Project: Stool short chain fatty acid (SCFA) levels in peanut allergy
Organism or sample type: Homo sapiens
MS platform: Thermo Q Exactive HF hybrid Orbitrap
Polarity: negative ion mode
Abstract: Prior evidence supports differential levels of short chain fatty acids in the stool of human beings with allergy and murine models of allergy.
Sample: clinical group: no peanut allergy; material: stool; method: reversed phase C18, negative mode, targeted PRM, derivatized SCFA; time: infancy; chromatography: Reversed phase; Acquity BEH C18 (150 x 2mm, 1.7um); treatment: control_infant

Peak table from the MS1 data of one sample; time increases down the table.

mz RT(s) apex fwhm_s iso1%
259.8563 251 1.8e4 27 -
314.8511 251 1.6e4 30 -
291.8841 251 1.4e4 34 -
175.9681 251 8.7e3 67 -
174.9966 251 8.2e3 23 -
255.8820 251 7.2e3 6 -
399.9205 252 1.4e4 43 -
266.8732 252 7.6e3 8 -
363.8764 252 7.2e3 7 -
214.8592 252 6.1e3 2 -
160.9821 252 6.0e3 2 -
353.8573 252 7.7e3 2 -
171.0069 252 6.4e3 2 -
153.9325 252 2.4e4 100 -
433.8724 252 9.4e3 8 -
283.9297 252 9.1e3 45 -
358.8108 252 6.6e3 5 -
233.9361 252 5.6e3 3 -
235.8632 253 2.1e4 2 -
207.8788 253 1.4e4 2 -
273.9237 253 8.6e3 27 -
266.8512 253 6.9e3 4 -
363.8700 253 6.9e3 4 -
227.9128 253 9.2e3 3 -
159.0655 253 8.3e3 5 -
194.9462 253 8.1e3 8 -
276.9224 253 7.0e3 1 -
225.8461 253 6.9e3 5 -
236.8576 253 6.7e3 6 -
240.8709 253 6.5e3 1 -
356.8312 253 2.7e4 66 -
342.8253 253 2.5e4 46 -
307.8754 253 2.4e4 30 -
226.9007 253 1.6e4 39 -
272.9215 253 9.0e3 28 -
228.9029 253 7.0e3 3 -
307.8910 253 1.5e4 20 -
306.8595 253 8.3e3 5 -
265.9511 253 8.1e3 2 -
237.9077 253 7.3e3 3 -
168.0021 253 6.8e3 9 -
273.8850 253 6.7e3 4 -
168.0297 253 6.6e3 5 -
369.8617 253 6.2e3 1 -
324.8592 254 3.1e4 38 -
298.9406 254 8.1e3 27 -
182.0567 254 7.8e3 5 -
308.9985 254 6.3e3 3 -
198.8945 255 9.3e3 11 -
345.8648 255 8.4e3 16 -
161.9251 255 8.2e3 5 -
173.0814 255 7.3e3 2 -
355.8940 255 5.9e3 3 -
236.8875 255 1.1e4 27 -
199.9360 255 8.9e3 46 -
344.8225 255 8.4e3 29 -
209.9293 255 6.5e3 1 -
321.9430 255 1.1e4 15 -
240.9030 255 8.1e3 7 -
185.0815 255 7.4e3 4 -
227.9015 255 6.3e3 2 -
252.8845 255 9.1e3 6 -
173.0226 255 6.8e3 8 -
181.9315 256 9.8e3 7 -
234.7616 256 9.6e3 38 -
157.0863 256 6.5e3 4 -
160.9176 256 9.6e3 5 -
216.9093 256 7.7e3 7 -
282.9500 256 2.5e4 92 -
231.8538 256 1.5e4 30 -
207.7834 256 7.7e3 2 -
191.0194 256 1.1e4 4 -
315.8339 256 7.4e3 2 -
188.9072 256 7.3e3 8 -
205.7872 256 7.3e3 4 -
272.9252 256 6.6e3 3 -
268.8688 256 6.3e3 3 -
359.8532 257 8.0e3 38 -
281.9145 257 6.3e3 3 -
150.8888 257 9.7e3 18 -
152.9777 257 9.4e3 11 -
308.8906 257 7.5e3 5 -
222.9156 257 7.4e3 9 -
227.9668 258 8.9e3 10 -
176.9516 258 8.0e3 17 -
216.8688 258 1.4e4 42 -
259.8826 258 1.1e4 42 -
272.8993 258 9.3e3 70 -
200.9329 258 7.8e3 20 -
189.0165 258 7.3e3 5 -
323.9011 258 6.9e3 9 -
198.9039 258 6.0e3 3 -
291.8655 258 1.9e4 53 -
247.8850 258 8.1e3 8 -
327.8599 258 6.9e3 24 -
324.8827 258 6.5e3 3 -
217.9018 258 9.4e3 14 -
171.0069 258 8.0e3 7 -
247.9627 258 6.5e3 4 -
240.8709 258 6.2e3 2 -
488.8295 259 1.2e4 39 -
191.0193 259 9.5e3 2 -
181.9467 259 8.6e3 13 -
320.9042 259 8.4e3 11 -
202.9181 259 6.7e3 2 -
301.8051 259 5.9e3 3 -
235.8616 259 2.3e4 8 -
305.9183 259 1.1e4 83 -
163.0239 259 8.1e3 5 -
277.9371 259 6.7e3 6 -
207.7837 259 6.7e3 1 -
375.8786 259 1.2e4 20 -
160.9165 259 9.6e3 3 -
203.8793 259 9.2e3 6 -
316.8493 259 8.5e3 12 -
159.9646 259 6.7e3 3 -
350.8589 259 2.1e4 61 -
298.1048 259 9.9e3 3 -
416.8474 259 8.4e3 6 -
288.9370 259 7.0e3 4 -
226.8977 260 1.2e4 28 -
228.9029 260 8.1e3 5 -
248.9001 260 7.8e3 20 -
182.0566 260 6.9e3 30 -
223.9023 260 2.4e4 8 -
353.8572 260 8.8e3 10 -
287.9131 260 8.7e3 16 -
172.9574 260 7.4e3 7 -
187.0066 260 6.9e3 6 -
319.8882 260 5.5e3 5 -
235.9905 260 2.5e4 3 -
207.9842 260 1.4e4 3 -
191.0193 260 1.3e4 2 -
222.9111 260 8.1e3 6 -
155.8734 260 8.1e3 7 -
163.0394 260 6.9e3 6 -
205.8919 260 6.8e3 1 -
207.8896 260 6.4e3 2 -
420.8604 260 1.0e4 36 -
262.8926 260 8.4e3 14 -
174.8283 260 8.3e3 6 -
163.9407 261 2.2e4 37 -
352.8725 261 2.1e4 36 -
200.9193 261 7.9e3 9 -
278.8536 261 7.5e3 5 -
268.8688 261 7.0e3 5 -
394.8916 261 6.0e3 2 -
410.8132 261 1.1e4 32 -
261.8801 261 7.7e3 12 -
311.8754 261 7.3e3 2 -
184.0247 261 6.0e3 5 -
227.9128 261 8.2e3 9 -
161.9251 261 7.5e3 4 -
231.8634 262 1.2e4 39 -
443.8662 262 9.4e3 86 -
256.8898 262 8.4e3 20 -
239.8873 262 8.1e3 18 -
255.9512 262 7.0e3 2 -
154.0138 262 7.0e3 12 -
214.8923 262 6.8e3 6 -
358.8106 262 6.8e3 2 -
261.9200 262 6.1e3 4 -
411.8553 262 6.1e3 1 -
191.8674 262 9.8e3 8 -
160.9163 262 9.3e3 6 -
174.8284 262 9.2e3 5 -
211.9923 262 8.8e3 7 -
207.7835 262 6.4e3 3 -
279.9551 262 2.7e4 74 -
282.9540 262 1.9e4 91 -
323.9010 262 9.2e3 6 -
301.9348 262 8.4e3 50 -
187.0972 262 6.5e3 3 -
261.8135 262 5.9e3 2 -
267.9533 263 8.0e3 10 -
223.9021 263 2.1e4 3 -
179.0345 263 7.5e3 5 -
200.8898 263 6.9e3 6 -
255.8820 263 6.9e3 7 -
276.9225 263 6.2e3 3 -
157.0863 263 6.8e3 7 -
174.9291 263 6.3e3 10 -
369.8618 264 6.2e3 2 -
169.0500 264 5.9e3 4 -
234.9343 264 1.2e4 97 -
317.9456 264 9.8e3 39 -
295.8822 264 9.8e3 42 -
392.8470 264 9.8e3 30 -
225.0620 264 6.9e3 2 -
240.9030 264 6.7e3 5 -
355.8943 264 6.4e3 3 -
214.0485 264 6.2e3 2 -
203.8794 264 6.1e3 2 -
317.8309 264 5.9e3 4 -
223.9022 264 2.3e4 4 -
287.9063 264 2.3e4 86 -
320.9042 264 8.9e3 69 -
216.9093 264 8.0e3 10 -
198.8945 264 7.0e3 7 -
362.9417 264 5.8e3 2 -
246.9366 264 5.6e3 3 -
185.0815 264 7.5e3 10 -
235.9908 265 2.4e4 4 -
207.9844 265 1.3e4 4 -
291.8751 265 9.5e3 30 -
168.0296 265 5.5e3 4 -
191.0193 265 1.3e4 2 -
237.9248 265 1.3e4 90 -
175.9413 265 8.5e3 29 -
253.8196 265 7.9e3 9 -
207.8901 265 6.0e3 3 -
172.8708 265 5.9e3 2 -
232.9149 265 3.2e4 69 -
333.8986 265 9.7e3 18 -
261.8137 265 7.1e3 2 -
205.7873 265 6.5e3 6 -
194.9462 265 6.2e3 11 -
266.8511 265 6.1e3 5 -
315.8338 266 6.7e3 4 -
267.0102 266 6.7e3 5 -
311.8754 266 6.0e3 4 -
181.9468 266 9.5e3 7 -
266.8732 266 6.8e3 7 -
207.7837 266 5.7e3 2 -
227.9668 266 7.4e3 4 -
308.9985 266 6.7e3 5 -
172.9574 266 6.2e3 4 -
159.9384 267 1.2e4 78 -
191.0194 267 1.1e4 5 -
181.9315 267 7.6e3 14 -
363.8700 267 6.8e3 14 -
239.8970 267 6.3e3 3 -
342.8438 267 5.7e3 3 -
186.9336 267 8.8e3 12 -
182.9768 267 8.0e3 9 -
150.8888 267 7.8e3 4 -
363.8765 267 6.6e3 2 -
291.0079 267 6.2e3 4 -
259.8975 267 6.0e3 7 -
256.9554 267 5.5e3 2 -
339.9087 267 1.7e4 82 -
332.9327 267 8.4e3 8 -
175.9240 267 7.8e3 63 -
209.9293 267 7.3e3 10 -
214.8923 267 6.2e3 3 -
369.8618 267 5.8e3 2 -
235.9906 267 2.2e4 5 -
207.9843 267 1.3e4 3 -
321.9121 267 1.0e4 40 -
222.9111 267 7.1e3 2 -
259.9099 267 6.3e3 2 -
273.0173 268 6.6e3 2 -
221.0041 268 6.4e3 2 -
372.9050 268 5.6e3 3 -
359.8718 268 8.9e3 33 -
222.9061 268 8.3e3 60 -
231.8713 268 7.4e3 2 -
151.0117 268 5.6e3 2 -
269.9264 268 1.1e4 44 -
337.8896 268 1.0e4 34 -
261.8800 268 8.8e3 38 -
203.8794 268 6.2e3 4 -
237.9077 268 5.7e3 2 -
369.9063 268 5.6e3 2 -
240.8709 268 6.9e3 7 -
249.9641 268 6.8e3 8 -
283.9473 269 1.5e4 74 -
174.9145 269 8.6e3 58 -
291.0079 269 6.5e3 2 -
227.9129 269 5.9e3 5 -
446.9068 269 5.9e3 1 -
179.9022 269 9.7e3 20 -
318.8754 269 7.4e3 9 -
272.9252 269 6.4e3 7 -
227.9014 269 6.2e3 13 -
233.9112 269 6.0e3 4 -
169.0500 269 5.8e3 3 -
175.1162 269 5.7e3 2 -
205.7871 269 5.5e3 1 -
223.9022 269 2.3e4 15 -
222.8992 269 6.1e3 6 -
277.9370 269 7.6e3 19 -
416.8477 269 6.4e3 2 -
225.0077 270 8.7e3 2 -
255.8820 270 6.5e3 3 -
222.9157 270 6.3e3 17 -
273.0173 270 6.2e3 2 -
308.8906 270 6.1e3 4 -
311.8754 270 6.0e3 7 -
235.9904 270 2.4e4 3 -
433.8721 270 9.2e3 20 -
152.9777 270 7.5e3 22 -
200.9193 270 7.5e3 15 -
289.0242 270 1.7e4 3 -
304.9177 270 1.5e4 16 -
191.1074 270 7.3e3 9 -
288.9370 270 7.2e3 12 -
228.9941 270 6.5e3 15 -
219.9312 271 1.3e4 42 -
403.8791 271 1.1e4 27 -
285.0007 271 7.2e3 6 -
273.8850 271 6.2e3 2 -
162.9329 271 5.9e3 6 -
191.0193 271 1.1e4 1 -
225.0619 271 6.9e3 7 -
302.0667 271 6.1e3 3 -
345.8648 271 7.3e3 10 -
308.9167 271 5.8e3 4 -
157.8621 271 5.6e3 3 -
261.8136 271 5.5e3 6 -
293.8853 271 2.8e4 84 -
235.8616 271 2.3e4 2 -
319.8882 271 6.9e3 21 -
240.9030 271 6.6e3 3 -
228.9029 271 6.1e3 2 -
248.9189 272 9.3e3 51 -
168.0020 272 8.9e3 62 -
168.9804 272 7.3e3 3 -
363.8765 272 5.8e3 3 -
205.7871 272 5.6e3 1 -
207.9853 272 1.1e4 2 -
174.8284 272 7.4e3 7 -
323.9011 272 6.9e3 8 -
278.8536 272 5.5e3 3 -
163.0394 272 8.1e3 15 -
173.0814 272 8.0e3 7 -
186.9139 272 7.4e3 17 -
366.8704 272 6.7e3 3 -
252.9969 272 5.5e3 3 -
191.0194 272 1.1e4 3 -
194.9327 273 7.8e3 6 -
408.1896 273 7.3e3 4 -
264.9097 273 6.7e3 3 -
355.8941 273 6.9e3 14 -
293.0615 273 2.1e4 3 -
171.0269 273 9.2e3 45 -
163.0239 273 6.0e3 2 -
235.9905 274 2.3e4 4 -
174.9966 274 7.9e3 16 -
252.8838 274 7.2e3 5 -
353.8572 274 6.5e3 4 -
358.8107 274 5.7e3 3 -
168.0296 274 5.5e3 8 -
207.9839 274 1.4e4 7 -
198.9223 274 1.2e4 48 -
159.1020 274 7.0e3 11 -
446.9067 274 6.4e3 4 -
230.9138 274 5.7e3 2 -
320.8914 274 1.0e4 24 -
160.9159 274 8.5e3 39 -
273.0172 274 6.4e3 4 -
256.9554 274 6.1e3 6 -
194.9462 274 5.9e3 5 -
287.9134 274 7.6e3 8 -
174.8282 274 6.2e3 1 -
207.8898 274 5.9e3 3 -
363.8701 274 5.7e3 3 -
210.9402 275 5.8e3 11 -
155.9307 275 1.2e4 11 -
198.8081 275 6.4e3 3 -
353.8575 275 7.4e3 6 -
187.0972 275 6.8e3 14 -
168.9804 275 6.1e3 3 -
369.9061 275 5.9e3 1 -
235.8631 276 2.1e4 3 -
470.2528 276 1.0e4 3 -
228.9636 276 9.9e3 23 -
222.9110 276 6.7e3 12 -
157.0863 276 5.5e3 3 -
317.8308 276 5.5e3 3 -
191.0193 276 1.1e4 2 -
161.9349 276 6.6e3 5 -
222.8992 276 6.3e3 2 -
169.0500 276 6.1e3 4 -
285.0007 276 6.1e3 2 -
175.8255 276 5.8e3 7 -
276.8798 276 5.7e3 4 -
205.7875 276 6.3e3 2 -
228.9029 276 6.0e3 3 -
344.9796 276 1.1e4 7 -
308.9984 276 9.7e3 12 -
310.1162 276 8.2e3 3 -
173.9958 276 7.8e3 5 -
291.0079 276 7.5e3 4 -
272.9251 276 6.1e3 3 -
159.1020 276 5.7e3 5 -
212.9107 277 7.7e3 31 -
206.9884 277 6.1e3 3 -
223.9180 277 8.4e3 40 -
316.8493 277 8.3e3 10 -
227.9014 277 6.4e3 2 -
217.9018 277 6.0e3 10 -
429.8604 277 6.0e3 4 -
332.9326 278 7.8e3 32 -
181.9467 278 6.7e3 28 -
202.9181 278 6.6e3 6 -
210.8341 278 7.2e3 11 -
216.9092 278 6.3e3 1 -
299.8417 278 5.7e3 9 -
185.0063 278 8.0e3 48 -
